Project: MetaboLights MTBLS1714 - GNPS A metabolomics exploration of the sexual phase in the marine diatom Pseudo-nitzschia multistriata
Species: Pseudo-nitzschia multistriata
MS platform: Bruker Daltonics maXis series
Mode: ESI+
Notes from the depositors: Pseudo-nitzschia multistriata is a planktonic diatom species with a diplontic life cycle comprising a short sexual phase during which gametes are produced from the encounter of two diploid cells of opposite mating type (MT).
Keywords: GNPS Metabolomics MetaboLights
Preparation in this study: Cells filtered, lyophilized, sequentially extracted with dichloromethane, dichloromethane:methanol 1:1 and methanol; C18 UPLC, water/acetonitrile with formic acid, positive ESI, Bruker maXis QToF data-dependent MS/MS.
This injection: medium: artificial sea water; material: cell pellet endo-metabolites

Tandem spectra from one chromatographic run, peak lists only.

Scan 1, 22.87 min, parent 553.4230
strong (>30%): 553.4232
weak (<5%): 551.3564

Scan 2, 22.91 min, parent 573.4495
strong (>30%): 573.4490
medium (5-30%): 389.2096

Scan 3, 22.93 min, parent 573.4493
strong (>30%): 573.4490
weak (<5%): 389.2095 571.4691

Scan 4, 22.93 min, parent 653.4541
strong (>30%): 596.3844 597.3874 653.4534
medium (5-30%): 541.3301 583.4340 584.4369 598.3894

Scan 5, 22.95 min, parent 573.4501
strong (>30%): 573.4496
weak (<5%): 571.4661

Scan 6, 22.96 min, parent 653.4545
strong (>30%): 596.3842 597.3876 653.4539
medium (5-30%): 541.3303 583.4337 585.4493 586.4565 598.3914

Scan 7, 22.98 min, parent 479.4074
strong (>30%): 195.1360 479.4074
medium (5-30%): 196.1397

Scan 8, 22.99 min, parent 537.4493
strong (>30%): 281.2092 537.4492
medium (5-30%): 265.9633 282.2126

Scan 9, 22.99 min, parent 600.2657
strong (>30%): 600.2657
medium (5-30%): 460.2246 461.1957 475.2118 485.2344 591.2604 592.2629
weak (<5%): 405.2069 415.1895 430.2144 444.2318 462.2037 476.2219 531.2402

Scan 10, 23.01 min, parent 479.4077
strong (>30%): 195.1360 479.4075
medium (5-30%): 196.1393

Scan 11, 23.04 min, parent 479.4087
strong (>30%): 195.1360 479.4078
medium (5-30%): 196.1395

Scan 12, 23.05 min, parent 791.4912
strong (>30%): 723.5027 724.5060
medium (5-30%): 725.5087
weak (<5%): 495.2940 745.4847

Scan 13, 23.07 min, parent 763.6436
strong (>30%): 393.3167
medium (5-30%): 324.2462 325.2518 394.3197
weak (<5%): 395.3184

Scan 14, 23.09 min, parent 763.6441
strong (>30%): 393.3170
medium (5-30%): 324.2461 394.3205 395.3176
weak (<5%): 325.2519

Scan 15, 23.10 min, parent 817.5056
strong (>30%): 749.5189 750.5215
medium (5-30%): 751.5253
weak (<5%): 90.9772 226.9528 495.2927 771.4992

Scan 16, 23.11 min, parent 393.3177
strong (>30%): 324.2468 393.3174
medium (5-30%): 325.2520 326.2532
weak (<5%): 124.1133 136.0530 141.0353 323.2382 368.3529

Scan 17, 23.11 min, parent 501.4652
strong (>30%): 501.4648
medium (5-30%): 499.4497
weak (<5%): 226.9522 499.4110

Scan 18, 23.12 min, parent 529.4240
strong (>30%): 529.4229
medium (5-30%): 301.2143

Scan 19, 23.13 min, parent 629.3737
strong (>30%): 629.3738
medium (5-30%): 559.4337 560.4378
weak (<5%): 561.4390 627.5320

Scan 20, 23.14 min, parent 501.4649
strong (>30%): 501.4643
medium (5-30%): 499.4121 499.4482
weak (<5%): 90.9766 130.1591 158.9639 226.9518

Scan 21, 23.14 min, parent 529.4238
strong (>30%): 529.4233
weak (<5%): 301.2157 527.4458

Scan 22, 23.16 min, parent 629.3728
strong (>30%): 629.3737
medium (5-30%): 559.4336 560.4376 627.5333
weak (<5%): 90.9762

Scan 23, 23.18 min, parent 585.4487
strong (>30%): 585.4491
weak (<5%): 583.4669

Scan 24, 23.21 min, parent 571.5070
strong (>30%): 571.5059
medium (5-30%): 389.2085 569.4899
weak (<5%): 569.4029

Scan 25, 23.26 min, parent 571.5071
strong (>30%): 571.5065
medium (5-30%): 569.4910
weak (<5%): 389.2100 569.4659

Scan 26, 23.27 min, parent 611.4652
strong (>30%): 611.4651
weak (<5%): 301.2155 335.1827 357.2409

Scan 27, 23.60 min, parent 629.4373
strong (>30%): 561.4495 562.4520
medium (5-30%): 90.9769 563.4574 627.5318

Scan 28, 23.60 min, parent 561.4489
strong (>30%): 561.4501
medium (5-30%): 559.4706 559.5046

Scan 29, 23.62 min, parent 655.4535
strong (>30%): 587.4654 588.4683
medium (5-30%): 90.9769 589.4726

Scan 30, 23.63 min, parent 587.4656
strong (>30%): 587.4651
medium (5-30%): 585.4525 585.5214
weak (<5%): 585.4841
